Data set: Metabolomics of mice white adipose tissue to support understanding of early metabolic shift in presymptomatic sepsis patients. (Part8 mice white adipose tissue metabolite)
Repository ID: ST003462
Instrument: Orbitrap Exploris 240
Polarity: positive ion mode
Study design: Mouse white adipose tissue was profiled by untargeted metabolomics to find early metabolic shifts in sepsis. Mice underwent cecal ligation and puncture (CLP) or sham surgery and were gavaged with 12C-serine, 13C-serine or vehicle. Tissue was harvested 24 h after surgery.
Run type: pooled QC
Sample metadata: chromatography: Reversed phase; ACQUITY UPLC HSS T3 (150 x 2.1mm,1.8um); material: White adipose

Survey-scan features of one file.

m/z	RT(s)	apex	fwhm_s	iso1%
249.127	349	3.5e5	3	-
179.070	349	2.8e5	3	-
517.275	349	1.5e5	3	63
459.256	349	1.3e5	3	-
136.076	349	9.6e4	3	-
196.170	350	2.5e5	5	-
234.177	350	2.4e5	3	-
193.138	350	2.4e5	3	-
467.348	350	1.7e5	3	-
265.122	350	1.6e5	3	-
758.443	350	7.5e4	3	-
189.123	351	2.5e5	3	-
254.094	351	1.5e5	2	-
316.170	351	1.1e5	3	-
143.118	351	7.7e4	3	-
223.108	351	3.7e5	3	11
568.809	351	2.2e5	3	60
373.256	351	9.6e4	5	-
132.102	352	3.7e5	4	-
299.190	352	1.9e5	3	-
401.287	352	1.3e5	3	-
157.134	352	9.5e4	3	-
185.128	352	7.2e4	4	-
115.039	353	7.8e5	3	-
235.111	353	2.4e5	3	-
145.086	353	2.1e5	3	-
87.044	353	1.2e5	5	-
127.075	353	1.1e5	6	-
300.217	353	7.6e5	3	18
659.823	353	2.6e5	3	67
609.643	353	1.9e5	3	133
304.176	353	1.8e5	9	-
252.109	353	1.4e5	4	-
362.759	353	1.4e5	2	-
306.145	353	8.9e4	3	-
739.765	353	7.5e4	3	-
255.132	353	7.3e4	4	-
135.102	354	1.5e5	7	-
157.083	354	1.2e5	3	-
269.159	355	3.5e5	3	-
270.155	355	2.4e5	3	-
281.099	355	2.0e5	3	-
501.754	355	1.9e5	3	47
292.201	355	1.3e5	3	-
792.049	355	1.1e5	3	-
660.209	355	1.0e5	3	-
660.376	355	9.7e4	3	-
595.302	355	9.3e4	3	68
792.250	355	8.8e4	3	-
663.355	355	8.4e4	4	-
300.200	355	1.4e5	2	-
375.767	355	1.0e5	2	-
293.191	356	6.2e5	3	-
258.170	356	3.9e5	4	-
159.102	356	3.5e5	4	-
85.065	356	3.1e5	3	-
585.375	356	2.8e5	3	-
153.074	356	2.6e5	3	-
264.188	356	2.4e5	3	-
110.060	356	2.3e5	3	-
276.181	356	1.7e5	3	-
174.052	356	1.0e5	3	-
279.198	356	9.6e4	3	-
71.049	356	7.7e4	4	-
131.070	356	7.2e4	65	-
231.170	357	6.6e5	4	-
376.187	357	2.1e5	3	19
344.211	357	2.1e5	3	-
313.122	357	1.8e5	4	-
95.060	357	1.8e5	4	-
527.366	357	1.3e5	4	-
114.066	357	7.8e4	47	-
250.093	358	7.5e5	4	-
288.192	358	2.4e5	3	-
414.235	358	2.0e5	3	18
663.143	358	1.6e5	3	-
662.893	358	1.3e5	3	-
351.912	358	1.0e5	6	-
530.716	358	9.1e4	3	-
199.144	358	8.4e4	3	-
400.233	358	7.2e4	3	-
344.228	358	3.0e5	3	-
201.110	358	1.8e5	3	-
351.693	358	1.8e5	3	-
159.065	358	9.8e4	3	-
735.056	358	8.8e4	3	103
243.134	359	8.4e5	3	-
261.144	359	5.8e5	3	-
165.112	359	2.4e5	4	-
183.149	359	1.8e5	3	-
473.572	359	1.3e5	3	67
103.075	359	1.0e5	4	-
360.213	359	8.1e4	2	-
580.620	360	6.5e5	3	103
86.096	360	4.8e5	3	-
225.121	360	2.1e5	4	-
870.928	360	1.5e5	3	-
233.149	360	1.5e5	3	-
503.830	360	1.3e5	2	-
643.360	360	1.1e5	3	-
658.676	360	9.8e4	3	77
670.776	360	8.0e4	4	-
89.060	360	6.0e5	4	-
261.131	360	3.9e5	3	-
177.112	360	3.3e5	3	-
362.759	360	2.7e5	3	-
381.225	360	2.5e5	3	-
434.780	360	1.5e5	3	66
476.624	360	1.5e5	2	-
195.113	360	9.6e4	3	-
229.118	360	8.1e4	3	-
247.129	361	6.6e5	3	-
538.810	361	4.9e5	3	54
523.805	361	4.1e5	3	60
375.767	361	2.1e5	3	42
267.134	361	1.8e5	3	-
685.615	361	1.2e5	3	-
186.112	361	9.1e4	4	-
774.376	361	7.5e4	3	97
584.206	362	5.7e5	3	32
351.243	362	4.6e5	3	59
526.361	362	4.0e5	3	62
302.207	362	1.5e5	3	-
402.212	362	1.2e5	3	-
575.817	362	1.1e5	3	-
373.245	362	1.0e5	3	-
490.269	362	9.9e4	3	67
648.689	362	9.3e4	2	73
692.045	362	7.9e4	4	136
274.176	362	2.0e5	3	-
208.133	362	1.2e5	7	-
313.186	363	3.4e5	4	13
330.212	363	1.4e5	5	-
253.118	364	7.0e5	3	-
295.165	364	5.0e5	3	-
410.227	364	3.6e5	3	-
771.154	364	2.1e5	3	65
770.904	364	1.8e5	3	111
292.201	364	1.8e5	3	-
347.145	364	1.4e5	3	-
617.805	364	1.3e5	3	-
606.877	364	5.7e5	3	66
470.900	364	4.5e5	3	73
822.735	364	3.1e5	3	137
404.920	364	2.3e5	3	89
617.554	364	1.8e5	3	-
469.277	364	1.8e5	3	-
616.690	364	1.4e5	3	-
171.114	364	7.9e4	3	-
89.071	364	7.0e4	66	-
563.666	365	8.5e5	3	105
302.219	365	5.6e5	3	-
280.129	365	4.9e5	3	-
423.001	365	4.0e5	3	58
423.251	365	3.5e5	2	-
434.780	365	3.4e5	3	32
157.084	365	1.9e5	8	-
679.357	365	7.6e4	3	-
609.848	366	3.9e5	3	64
714.680	366	3.6e5	3	98
571.286	366	3.4e5	3	69
494.273	366	3.2e5	2	-
350.217	366	2.3e5	3	-
328.160	366	1.8e5	3	-
641.818	366	1.6e5	3	-
407.265	366	1.2e5	3	-
863.678	366	9.4e4	3	-
648.012	366	8.3e4	3	-
294.145	366	4.4e5	3	-
135.102	366	3.3e5	7	-
332.218	366	1.8e5	3	-
594.842	366	1.1e5	3	-
203.091	366	1.1e5	3	-
740.438	366	1.0e5	3	-
690.380	366	9.4e4	5	65
86.096	367	7.9e5	2	-
676.358	367	4.0e5	3	80
222.149	367	3.7e5	3	-
426.505	367	3.4e5	3	-
113.096	367	3.1e5	6	-
426.756	367	3.0e5	3	-
497.278	367	3.0e5	4	40
158.118	367	2.7e5	5	-
117.091	367	2.6e5	7	-
568.338	367	2.6e5	3	89
388.254	367	2.4e5	3	-
359.265	367	2.4e5	3	-
95.085	367	1.4e5	7	-
152.128	367	8.6e4	7	-
219.123	367	8.0e4	6	-
225.121	368	6.5e5	5	9
263.142	368	4.5e5	3	-
601.330	368	3.9e5	3	66
313.186	368	3.3e5	3	-
203.139	368	2.4e5	5	-
466.266	368	2.0e5	3	-
570.306	368	1.7e5	3	-
177.112	368	1.7e5	3	-
115.075	368	1.6e5	4	-
223.108	368	1.5e5	3	-
290.171	368	1.5e5	3	-
348.177	368	1.1e5	3	-
69.070	368	9.7e4	3	-
414.236	368	4.6e5	3	62
276.134	368	1.6e5	3	-
419.244	368	9.4e4	3	-
585.292	369	7.5e5	3	78
314.181	369	6.5e5	3	-
297.154	369	5.4e5	3	-
227.079	369	2.6e5	3	-
435.271	369	2.3e5	2	-
282.170	369	1.8e5	4	-
352.187	369	1.3e5	3	-
877.936	369	1.2e5	3	-
334.730	369	7.9e4	5	-
320.162	369	7.4e4	5	-
229.155	370	5.6e5	5	15
302.219	370	4.0e5	5	-
387.272	370	3.8e5	3	-
295.165	370	3.2e5	3	-
445.636	370	2.2e5	7	86
141.091	370	1.4e5	5	-
179.128	370	1.1e5	4	-
184.144	370	8.2e4	5	-
644.336	370	7.9e4	3	-
532.061	370	6.2e5	3	-
612.664	370	5.2e5	3	97
368.229	370	4.6e5	3	19
574.617	370	3.9e5	3	102
546.609	370	2.8e5	3	79
827.405	370	1.8e5	2	132
715.403	370	1.6e5	3	91
621.058	370	1.5e5	3	-
667.950	370	1.0e5	7	68
209.138	371	4.1e5	3	-
144.066	371	2.3e5	4	-
177.076	371	9.4e4	3	-
410.719	372	4.6e5	3	39
166.086	372	3.3e5	3	-
274.176	372	2.1e5	3	-
296.158	372	1.7e5	3	-
473.271	372	1.4e5	3	-
545.893	372	1.2e5	3	-
185.128	372	1.2e5	7	-
332.128	372	1.1e5	3	-
374.872	372	1.1e5	3	-
542.319	372	1.0e5	2	-
639.211	372	5.6e5	3	93
639.378	372	5.4e5	3	-
636.874	372	4.3e5	3	70
548.326	372	3.9e5	3	-
767.051	372	3.5e5	3	-
546.036	372	3.3e5	3	-
766.851	372	2.9e5	3	-
767.252	372	2.9e5	3	-
171.115	372	2.9e5	3	-
764.248	372	2.7e5	3	-
449.795	372	2.7e5	3	-
479.911	372	2.5e5	2	-
546.322	372	2.5e5	5	-
764.449	372	2.4e5	3	-
546.180	372	2.4e5	3	-
764.049	372	2.3e5	3	-
373.245	372	2.3e5	3	-
639.043	372	2.1e5	3	-
636.708	372	2.1e5	4	178
478.033	372	2.0e5	3	-
958.562	372	1.8e5	3	-
766.652	372	1.7e5	3	-
168.099	372	1.6e5	3	-
767.453	372	1.5e5	3	-
546.466	372	1.5e5	3	-
958.812	372	1.4e5	3	-
478.158	372	1.2e5	3	-
731.578	372	1.1e5	3	-
548.612	372	9.8e4	3	-
569.312	373	4.7e5	3	57
457.254	373	4.4e5	3	82
548.182	373	4.0e5	4	-
548.039	373	3.8e5	4	-
407.265	373	3.4e5	3	-
135.102	373	3.3e5	3	-
472.240	373	3.2e5	3	-
374.238	373	2.7e5	3	-
593.345	373	2.4e5	3	71
394.197	373	2.3e5	3	-
548.468	373	2.2e5	3	-
479.660	373	2.2e5	3	-
639.712	373	2.2e5	3	-
357.212	373	2.0e5	4	-
547.896	373	1.9e5	3	-
305.157	373	1.9e5	3	-
73.065	373	1.7e5	3	-
173.081	373	1.7e5	3	-
550.184	373	1.5e5	3	-
479.785	373	1.5e5	4	-
641.547	373	1.4e5	4	120
477.908	373	1.4e5	3	-
608.010	373	1.4e5	3	-
669.713	373	1.3e5	4	-
190.107	373	1.2e5	3	-
109.101	373	1.2e5	3	-
764.649	373	1.2e5	3	-
463.224	373	8.9e4	3	-
535.064	374	8.0e5	3	-
534.813	374	5.9e5	3	67
712.748	374	4.5e5	3	126
549.986	374	2.7e5	3	117
647.397	374	2.5e5	2	109
432.280	374	1.9e5	2	-
535.565	374	1.8e5	3	-
641.714	374	1.7e5	3	-
481.537	374	1.4e5	3	-
428.253	374	1.3e5	3	-
500.356	374	2.8e5	3	-
451.266	374	2.0e5	3	-
312.153	374	1.3e5	3	-
550.041	374	1.2e5	3	-
866.697	374	1.0e5	3	-
580.932	374	8.8e4	3	-
147.076	374	8.2e4	4	-
261.127	375	7.8e5	3	-
295.129	375	4.3e5	2	-
277.118	375	4.0e5	3	-
725.664	375	1.1e5	3	-
580.732	375	1.1e5	3	-
577.929	375	1.0e5	3	-
725.913	375	1.0e5	3	-
876.899	375	9.9e4	3	-
722.158	375	8.0e4	3	-
372.187	376	3.1e5	3	-
187.144	376	1.5e5	3	-
515.794	376	1.4e5	3	-
239.137	376	1.3e5	3	-
170.117	376	9.4e4	5	-
133.076	376	5.1e5	3	-
209.138	376	4.9e5	3	-
508.272	376	4.3e5	3	93
157.086	376	1.2e5	7	-
891.112	376	8.0e4	3	-
359.229	377	3.3e5	3	-
281.113	377	3.2e5	3	-
263.141	377	2.6e5	5	17
320.164	377	1.1e5	3	-
715.729	377	1.0e5	3	-
122.096	378	4.7e5	3	-
709.357	378	1.4e5	4	78
527.355	378	1.3e5	3	-
560.665	378	1.2e5	3	-
183.050	378	1.1e5	5	-
500.585	378	7.8e4	3	-
191.017	378	7.5e4	3	-
358.207	378	7.6e5	3	16
294.861	378	3.7e5	3	57
227.175	378	3.1e5	5	-
330.212	378	2.0e5	4	-
341.181	378	1.7e5	3	-
267.083	378	1.3e5	3	-
197.066	378	1.0e5	7	-
551.281	378	9.2e4	3	-
371.193	378	7.1e4	3	-
253.152	379	4.2e5	3	-
554.312	379	3.1e5	3	93
169.086	379	3.1e5	4	-
792.078	379	2.6e5	3	-
72.081	379	2.1e5	3	-
792.245	379	1.9e5	3	-
302.207	379	1.6e5	3	-
187.096	379	1.4e5	4	-
465.229	379	1.3e5	2	57
213.160	379	1.1e5	5	-
792.411	379	1.1e5	3	-
540.363	379	1.1e5	7	-
409.208	379	1.1e5	3	-
215.093	379	1.0e5	44	-
950.692	379	9.7e4	3	-
324.190	379	7.4e4	3	-
513.249	380	5.9e5	3	56
217.155	380	4.7e5	3	-
794.247	380	2.4e5	3	123
953.094	380	2.1e5	3	-
295.165	380	2.1e5	3	-
953.495	380	1.9e5	3	-
673.039	380	1.9e5	3	118
359.265	380	1.8e5	3	-
950.491	380	1.7e5	3	-
199.144	380	1.5e5	4	-
584.333	380	1.3e5	3	82
284.170	380	1.3e5	4	-
468.288	380	1.2e5	3	-
204.123	380	1.1e5	4	-
158.096	380	1.1e5	143	-
388.233	380	1.0e5	3	-
405.273	380	1.0e5	5	-
578.774	380	1.0e5	3	-
460.313	380	9.4e4	3	-
266.148	380	8.6e4	3	-
152.020	380	8.6e4	3	-
773.413	380	7.5e4	3	-
278.186	381	4.4e5	3	32
